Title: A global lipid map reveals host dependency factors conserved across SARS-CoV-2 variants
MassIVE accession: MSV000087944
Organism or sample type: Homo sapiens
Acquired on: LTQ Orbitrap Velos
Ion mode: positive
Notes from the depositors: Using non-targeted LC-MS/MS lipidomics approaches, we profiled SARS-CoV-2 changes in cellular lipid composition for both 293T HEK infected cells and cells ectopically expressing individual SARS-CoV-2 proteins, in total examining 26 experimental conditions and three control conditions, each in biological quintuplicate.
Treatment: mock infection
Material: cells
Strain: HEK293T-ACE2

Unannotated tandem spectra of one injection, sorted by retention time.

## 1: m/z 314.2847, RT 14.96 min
313.2729 (85), 313.3276 (23), 314.0169 (10), 314.0984 (25), 314.1589 (7), 314.1917 (112), 314.2847 (999), 314.3105 (13)

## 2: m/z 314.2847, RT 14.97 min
114.0309 (215), 125.1659 (210), 142.1629 (300), 179.1172 (161), 206.0390 (226), 214.0581 (330), 216.2116 (195), 254.2772 (180), 296.3033 (996), 297.2505 (999)

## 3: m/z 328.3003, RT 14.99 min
327.1960 (8), 327.2884 (211), 328.0805 (5), 328.1128 (7), 328.1748 (12), 328.2067 (88), 328.3005 (999), 328.3572 (14), 328.3693 (5)

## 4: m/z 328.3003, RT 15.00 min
117.0896 (162), 198.1722 (65), 244.2975 (114), 257.2463 (68), 258.1810 (85), 268.1789 (197), 271.2091 (61), 300.3412 (97), 310.2354 (246), 311.2771 (999)

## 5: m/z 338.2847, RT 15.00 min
256.2646 (8), 303.3068 (8), 321.3159 (14), 338.2852 (999)

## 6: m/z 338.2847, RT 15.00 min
149.1796 (39), 198.1906 (54), 212.1744 (36), 226.2019 (66), 240.2159 (70), 256.2660 (262), 268.2997 (113), 303.3036 (581), 320.1830 (58), 321.3103 (999)

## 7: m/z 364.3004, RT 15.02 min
284.2963 (7), 364.3004 (999)

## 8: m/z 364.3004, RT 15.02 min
252.3178 (145), 266.3014 (167), 271.2341 (212), 280.3168 (196), 282.2903 (820), 284.2972 (997), 307.2602 (139), 308.2190 (344), 345.3796 (243), 346.3459 (999)

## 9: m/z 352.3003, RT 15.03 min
351.2883 (154), 352.2056 (28), 352.3004 (999), 352.3354 (16), 352.3546 (22), 352.3772 (9)

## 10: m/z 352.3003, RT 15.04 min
171.1511 (521), 173.1557 (368), 198.1449 (304), 218.1389 (775), 220.2037 (999), 228.2556 (488), 282.2487 (336), 296.2003 (604), 334.2639 (984), 344.2318 (419)

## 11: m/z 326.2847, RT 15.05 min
200.2236 (342), 207.1910 (166), 239.1828 (175), 256.2150 (169), 267.1915 (193), 281.0747 (175), 290.2364 (318), 291.3047 (189), 308.2268 (999), 309.2135 (967)

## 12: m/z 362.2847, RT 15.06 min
361.2726 (134), 362.0995 (7), 362.2024 (28), 362.2491 (24), 362.2849 (999), 362.3402 (16), 362.3497 (18), 362.3762 (6)

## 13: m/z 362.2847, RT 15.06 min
236.2672 (364), 238.1476 (586), 250.1692 (385), 278.1892 (352), 280.2452 (720), 292.2431 (965), 306.2793 (641), 320.3103 (671), 344.2730 (610), 345.3475 (999)

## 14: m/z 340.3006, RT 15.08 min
339.1967 (8), 339.2887 (187), 339.3492 (15), 340.2066 (48), 340.3004 (999), 340.3316 (20), 340.3599 (15), 340.3727 (7)

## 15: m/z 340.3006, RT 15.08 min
135.1360 (169), 247.2710 (304), 265.3048 (212), 280.2440 (246), 304.2367 (237), 305.2870 (323), 321.2330 (219), 322.1949 (999), 323.1855 (423), 340.3049 (403)

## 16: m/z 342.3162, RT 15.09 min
341.3041 (576), 342.1320 (10), 342.2226 (228), 342.3160 (999), 342.3520 (7), 342.3761 (13), 342.3904 (10)

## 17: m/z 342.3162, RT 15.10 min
97.0960 (137), 177.1130 (113), 201.1868 (141), 285.1772 (211), 286.2227 (464), 297.2202 (180), 299.3080 (168), 324.3865 (999), 325.2464 (777), 333.2930 (266)

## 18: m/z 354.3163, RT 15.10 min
353.2210 (5), 353.2710 (5), 353.3042 (382), 354.1296 (6), 354.1877 (5), 354.2243 (105), 354.3162 (999), 354.3700 (9), 354.3790 (14)

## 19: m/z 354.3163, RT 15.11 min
103.1311 (640), 175.1072 (642), 200.0450 (509), 298.3115 (373), 300.0925 (281), 310.3397 (319), 319.3326 (283), 320.2023 (249), 336.3344 (999), 337.2542 (837)

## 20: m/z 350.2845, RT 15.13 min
143.0124 (102), 144.0864 (104), 171.0410 (999), 218.0726 (991), 238.1912 (66), 252.1975 (54), 268.2731 (53), 308.2000 (52), 332.2450 (64), 333.2743 (78)

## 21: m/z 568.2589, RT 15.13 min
243.1108 (160), 245.1990 (178), 261.1970 (280), 267.2287 (91), 277.1558 (184), 295.1167 (999), 339.1760 (79), 367.3720 (87), 401.2391 (165), 550.3871 (91)

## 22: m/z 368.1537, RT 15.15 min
199.9664 (999)

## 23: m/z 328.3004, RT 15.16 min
327.1974 (8), 327.2890 (180), 327.3439 (55), 328.1763 (13), 328.2080 (70), 328.3009 (999), 328.3322 (9), 328.3376 (9), 328.3495 (13), 328.3706 (11)

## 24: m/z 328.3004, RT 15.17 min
117.1185 (243), 229.1946 (164), 243.3087 (267), 244.2039 (201), 262.1751 (297), 280.3285 (173), 283.2583 (570), 285.2264 (294), 310.3291 (345), 311.2368 (999)

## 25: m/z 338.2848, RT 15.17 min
256.2640 (8), 303.3058 (8), 321.3169 (9), 338.2851 (999)

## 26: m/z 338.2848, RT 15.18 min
184.1454 (41), 212.2011 (53), 226.2193 (65), 240.2108 (62), 256.2225 (196), 268.2597 (51), 282.2859 (71), 303.2455 (522), 320.2642 (65), 321.2757 (999)

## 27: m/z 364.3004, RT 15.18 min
363.2883 (216), 364.2150 (26), 364.3007 (999), 364.3576 (99), 364.3894 (9)

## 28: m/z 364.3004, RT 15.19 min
99.0974 (229), 238.2454 (218), 247.2455 (295), 266.2771 (174), 272.3010 (999), 280.3150 (185), 282.2461 (426), 290.3278 (411), 308.3566 (256), 346.3394 (538)

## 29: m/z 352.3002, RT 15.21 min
351.2880 (151), 352.2170 (32), 352.2656 (17), 352.3001 (999)

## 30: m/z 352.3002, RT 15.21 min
172.1391 (373), 219.1187 (322), 220.1622 (754), 225.1862 (313), 228.1930 (488), 254.1996 (365), 295.2146 (383), 296.2769 (379), 334.3059 (986), 335.3102 (999)

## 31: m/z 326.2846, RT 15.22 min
325.2729 (99), 326.0981 (11), 326.1919 (53), 326.2852 (999), 326.3378 (142), 326.3777 (13)

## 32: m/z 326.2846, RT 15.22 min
151.1891 (233), 154.0621 (227), 183.1249 (237), 189.1563 (213), 194.2142 (395), 214.2609 (233), 266.3069 (216), 284.2325 (197), 308.2207 (999), 309.1999 (918)

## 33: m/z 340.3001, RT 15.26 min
339.1990 (7), 339.2883 (157), 339.3419 (15), 340.2082 (41), 340.3003 (999), 340.3337 (13), 340.3516 (29), 340.3754 (11), 340.3920 (7)

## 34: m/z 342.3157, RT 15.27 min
341.2104 (11), 341.3042 (516), 342.0485 (7), 342.1281 (10), 342.1888 (9), 342.2223 (189), 342.3161 (999)

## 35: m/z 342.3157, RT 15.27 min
169.1050 (154), 230.2376 (148), 260.0843 (175), 267.2710 (321), 281.2104 (145), 285.1599 (151), 286.2466 (324), 297.2877 (342), 324.2124 (207), 325.2321 (999)

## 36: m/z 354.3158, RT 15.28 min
353.3043 (380), 354.2246 (85), 354.3163 (999), 354.3724 (50), 354.4013 (6)

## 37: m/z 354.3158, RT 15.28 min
103.1387 (654), 158.0254 (181), 175.1291 (391), 228.1794 (265), 284.2933 (324), 312.3514 (179), 336.3451 (999), 337.2927 (761), 339.3992 (282), 345.7318 (162)

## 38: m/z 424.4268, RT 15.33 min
105.0700 (999), 225.1281 (38), 301.1599 (32), 329.1899 (69)

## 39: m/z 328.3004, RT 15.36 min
327.1976 (7), 327.2884 (167), 328.1120 (8), 328.1764 (9), 328.2072 (82), 328.3004 (999), 328.3306 (12), 328.3494 (11), 328.3701 (6)

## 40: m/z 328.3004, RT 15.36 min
173.2132 (79), 257.1171 (83), 260.2689 (68), 268.2375 (121), 283.2787 (112), 286.2519 (301), 296.2089 (131), 310.2498 (177), 311.1851 (999), 312.7636 (97)

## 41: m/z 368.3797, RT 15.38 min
284.2958 (321), 285.2990 (999), 286.3022 (85), 368.3799 (542)

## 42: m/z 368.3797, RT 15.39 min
200.1571 (30), 286.3495 (999)

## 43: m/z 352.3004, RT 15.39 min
351.2882 (126), 352.2096 (27), 352.3005 (999), 352.3635 (16), 352.3831 (5)

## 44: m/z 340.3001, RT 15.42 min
339.1974 (5), 339.2889 (140), 339.3422 (13), 340.2092 (37), 340.3010 (999), 340.3614 (19)

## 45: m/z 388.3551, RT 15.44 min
287.1401 (12), 366.3858 (12), 388.3545 (999)

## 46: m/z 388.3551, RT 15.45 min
102.1230 (100), 220.0540 (100), 304.1733 (217), 306.2176 (155), 331.0949 (114), 332.2474 (101), 346.3157 (127), 347.4112 (111), 356.0366 (207), 371.1828 (999)

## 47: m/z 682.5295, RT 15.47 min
184.0738 (999), 185.0774 (276), 186.0783 (132)

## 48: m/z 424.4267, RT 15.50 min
105.0379 (87), 131.0258 (54), 158.0096 (907), 225.0752 (338), 301.0831 (999), 329.2058 (63), 407.0739 (51)

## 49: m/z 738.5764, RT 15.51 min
183.9717 (999), 185.1068 (277), 186.0336 (123), 424.2458 (162), 480.2407 (127), 571.3381 (87), 659.4831 (94), 679.4641 (103), 680.4885 (74), 694.5992 (129)

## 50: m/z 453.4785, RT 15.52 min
135.0784 (682), 138.9086 (766), 184.0734 (672), 198.9350 (683), 232.0879 (739), 260.3123 (760), 311.9846 (660), 383.7103 (735), 416.0141 (664), 451.4164 (999)

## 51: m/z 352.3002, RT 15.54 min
351.2887 (125), 352.2185 (25), 352.3006 (999), 352.3644 (7)

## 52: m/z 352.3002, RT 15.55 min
171.1905 (110), 172.1685 (111), 218.1437 (225), 232.7708 (999), 233.7997 (166), 270.2914 (148), 282.3236 (137), 317.3349 (149), 334.3644 (193), 335.3550 (417)

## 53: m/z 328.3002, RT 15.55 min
327.1979 (7), 327.2886 (153), 328.0841 (6), 328.1144 (9), 328.1764 (11), 328.2079 (76), 328.2443 (14), 328.2690 (18), 328.3007 (999), 328.3707 (7)

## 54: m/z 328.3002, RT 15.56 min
117.0801 (214), 156.1163 (202), 244.0634 (223), 268.2256 (441), 285.8031 (267), 296.2531 (212), 310.2959 (974), 311.2384 (999), 320.0768 (248), 328.3029 (640)

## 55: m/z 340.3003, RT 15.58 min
339.1989 (9), 339.2507 (11), 339.2687 (7), 339.2905 (164), 339.3259 (930), 340.2077 (37), 340.2404 (8), 340.2687 (6), 340.3016 (999), 340.3323 (204)

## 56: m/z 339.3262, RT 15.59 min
256.2652 (5), 339.3259 (999)

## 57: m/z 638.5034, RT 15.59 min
184.0738 (999), 185.0774 (310), 186.0782 (156)

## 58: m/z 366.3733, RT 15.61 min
284.2954 (234), 366.3734 (999)

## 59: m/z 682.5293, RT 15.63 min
184.0738 (999), 185.0774 (289), 186.0782 (137)

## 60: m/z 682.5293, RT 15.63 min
184.0296 (999), 185.0301 (295), 186.0287 (129)

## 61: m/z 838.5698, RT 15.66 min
257.9434 (999), 324.2512 (289), 359.2383 (152), 581.5076 (883), 603.6409 (150), 702.3257 (239), 737.5639 (274), 780.2684 (165), 806.3567 (237), 820.5751 (286)

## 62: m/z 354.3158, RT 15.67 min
353.3039 (311), 354.2264 (65), 354.3160 (999), 354.3794 (9), 354.3951 (8)

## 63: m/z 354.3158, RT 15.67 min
103.1033 (999), 214.2504 (218), 230.2450 (424), 296.1412 (336), 298.3705 (236), 318.3344 (260), 319.3138 (309), 322.0873 (250), 336.3163 (916), 337.3949 (301)

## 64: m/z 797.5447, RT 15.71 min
311.1980 (49), 312.1941 (97), 314.2454 (46), 466.3808 (65), 612.5177 (52), 623.6386 (97), 624.5233 (999), 739.3774 (81), 779.9280 (118), 780.6348 (189)

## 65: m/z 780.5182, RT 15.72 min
184.0334 (139), 227.1172 (50), 255.1644 (73), 489.5422 (91), 507.4187 (158), 581.4423 (999), 599.6575 (95), 661.4386 (126), 679.5470 (206), 762.4698 (120)

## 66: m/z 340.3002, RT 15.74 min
95.0858 (6), 340.3007 (999)

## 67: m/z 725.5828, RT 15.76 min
105.0702 (153), 122.0737 (42), 124.0712 (57), 146.9031 (40), 184.0738 (999), 185.0778 (145), 303.2144 (48), 386.2147 (44), 507.3375 (44), 581.3376 (52)

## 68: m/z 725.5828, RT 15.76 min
183.9698 (999), 185.0121 (261), 420.1856 (181), 497.3782 (288), 526.2939 (173), 601.3828 (249), 602.3329 (358), 603.6301 (193), 707.7379 (483), 708.4021 (504)

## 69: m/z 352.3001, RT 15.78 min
351.2886 (111), 352.2095 (31), 352.3007 (999), 352.3641 (15)

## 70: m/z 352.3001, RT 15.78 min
158.1698 (215), 171.1271 (308), 172.0876 (257), 173.1625 (648), 218.1872 (272), 227.9757 (368), 240.1425 (216), 281.1905 (366), 334.3014 (999), 335.2501 (532)

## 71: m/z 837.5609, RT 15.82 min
214.9270 (214), 343.0436 (335), 577.4557 (225), 642.3082 (279), 652.6769 (999), 731.6088 (227), 764.2706 (327), 792.1937 (254), 797.1946 (347), 820.7656 (240)

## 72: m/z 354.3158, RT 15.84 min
353.3041 (280), 354.2290 (55), 354.3161 (999), 354.3814 (12), 354.3949 (10)

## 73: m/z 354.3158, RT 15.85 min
103.0249 (679), 173.0698 (123), 175.1680 (117), 214.1754 (124), 228.0746 (166), 234.1797 (106), 272.1967 (118), 295.2126 (167), 336.2532 (609), 337.1944 (999)

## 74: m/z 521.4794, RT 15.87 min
227.2698 (182), 353.2943 (174), 354.2166 (343), 355.3562 (120), 400.4643 (133), 401.4171 (294), 438.6755 (103), 502.4634 (591), 503.5490 (999), 504.5874 (343)

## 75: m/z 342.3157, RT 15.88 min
341.2112 (8), 341.3044 (335), 341.3602 (88), 342.1322 (7), 342.1908 (6), 342.2235 (114), 342.2865 (15), 342.3162 (999), 342.3781 (7)

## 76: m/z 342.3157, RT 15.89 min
85.0426 (449), 95.0867 (690), 97.1174 (403), 123.1224 (245), 249.2788 (342), 268.2529 (248), 285.2737 (872), 286.3091 (999), 324.3421 (244), 325.2465 (286)

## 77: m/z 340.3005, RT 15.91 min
257.2677 (8), 340.3008 (999)

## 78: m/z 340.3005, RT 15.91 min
95.0894 (149), 109.0390 (128), 121.1609 (227), 123.1657 (141), 149.1870 (150), 256.3045 (255), 257.2859 (999), 266.2930 (191), 304.3358 (183), 322.3882 (207)

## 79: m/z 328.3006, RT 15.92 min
327.2882 (144), 328.0862 (9), 328.1130 (11), 328.1765 (14), 328.2070 (80), 328.3003 (999), 328.3705 (6)

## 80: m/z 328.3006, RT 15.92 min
117.0821 (160), 188.0546 (154), 223.2160 (104), 236.1957 (96), 282.3061 (126), 284.1723 (114), 297.1677 (102), 300.2941 (182), 310.1968 (272), 311.2471 (999)

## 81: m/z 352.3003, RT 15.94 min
351.2883 (105), 352.2056 (29), 352.3005 (999), 352.3356 (12), 352.3545 (22), 352.3770 (8)

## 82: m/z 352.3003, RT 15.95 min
171.1149 (215), 172.1751 (195), 173.2064 (389), 218.2002 (348), 220.2443 (276), 228.0480 (161), 310.3209 (232), 334.3773 (520), 335.3832 (485), 352.2990 (999)

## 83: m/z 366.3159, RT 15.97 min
284.2956 (58), 366.3163 (999)

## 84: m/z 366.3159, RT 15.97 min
191.1289 (217), 242.2914 (228), 267.3141 (163), 268.2899 (249), 282.3368 (145), 297.2434 (149), 310.3522 (346), 331.3315 (477), 348.1828 (624), 349.3548 (999)

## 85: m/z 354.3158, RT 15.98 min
353.2244 (6), 353.3043 (251), 354.2285 (61), 354.2830 (11), 354.3162 (999)

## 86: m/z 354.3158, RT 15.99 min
132.1030 (208), 172.1250 (229), 175.2002 (536), 213.1499 (262), 244.3029 (220), 280.3038 (429), 296.3279 (342), 311.3417 (236), 312.3005 (220), 337.3557 (999)

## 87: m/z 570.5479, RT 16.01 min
121.0180 (51), 123.0450 (57), 135.0225 (115), 149.0379 (52), 225.1573 (495), 254.2040 (246), 271.2464 (56), 272.2328 (999), 328.1998 (158), 496.4843 (125)

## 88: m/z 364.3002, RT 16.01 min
363.2885 (151), 364.2164 (29), 364.3008 (999), 364.3582 (71), 364.3898 (7)

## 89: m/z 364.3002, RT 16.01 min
100.0965 (666), 248.1698 (297), 252.2536 (208), 254.2311 (241), 265.0782 (389), 272.3427 (986), 282.2828 (261), 308.3732 (221), 346.3888 (999), 347.4215 (385)

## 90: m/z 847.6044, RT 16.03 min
221.9944 (406), 577.0574 (387), 583.4266 (507), 591.5025 (406), 735.8292 (314), 743.3939 (999), 760.9270 (331), 769.3570 (330), 775.1917 (385), 789.7047 (370)

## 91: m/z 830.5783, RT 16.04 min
184.1038 (470), 421.2892 (590), 520.0600 (365), 570.6542 (631), 588.5042 (713), 645.4888 (570), 729.4769 (462), 745.5093 (999), 782.3832 (575), 812.4677 (654)

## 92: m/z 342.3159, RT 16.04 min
341.2135 (10), 341.3044 (310), 341.3564 (9), 342.2245 (90), 342.3163 (999), 342.3524 (13), 342.3683 (14), 342.3904 (12)

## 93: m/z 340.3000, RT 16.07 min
339.1964 (8), 339.2891 (121), 339.3447 (11), 340.1108 (5), 340.2086 (44), 340.3008 (999), 340.3606 (21)

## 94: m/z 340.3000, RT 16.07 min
109.0901 (208), 121.1177 (181), 134.9381 (410), 240.1632 (210), 247.1846 (531), 265.2467 (910), 266.2378 (229), 304.2654 (224), 322.2713 (999), 323.2578 (229)

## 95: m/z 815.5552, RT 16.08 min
184.1593 (771), 255.2838 (663), 367.3038 (580), 519.2794 (486), 730.5343 (667), 756.6368 (636), 757.4750 (608), 797.6544 (999), 805.6954 (590), 806.7701 (498)

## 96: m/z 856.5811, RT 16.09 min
184.0110 (136), 258.1014 (532), 283.1576 (179), 285.0432 (70), 599.5059 (999), 600.5518 (134), 671.5961 (63), 755.6134 (210), 793.6652 (63), 838.7817 (123)

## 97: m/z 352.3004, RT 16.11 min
351.2885 (101), 352.2068 (28), 352.3006 (999), 352.3344 (13), 352.3775 (7)

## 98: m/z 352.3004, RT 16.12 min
171.1249 (778), 172.1991 (308), 173.1111 (949), 203.1963 (213), 218.1794 (493), 220.1313 (999), 226.2643 (282), 256.2348 (225), 334.3318 (857), 335.3070 (601)

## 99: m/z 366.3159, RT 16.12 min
284.2954 (33), 366.3159 (999)

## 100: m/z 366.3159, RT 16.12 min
197.2375 (32), 242.2164 (39), 256.1249 (49), 282.1969 (35), 283.2981 (76), 284.2052 (999), 310.2271 (39), 331.3950 (65), 348.3309 (75), 349.3592 (164)
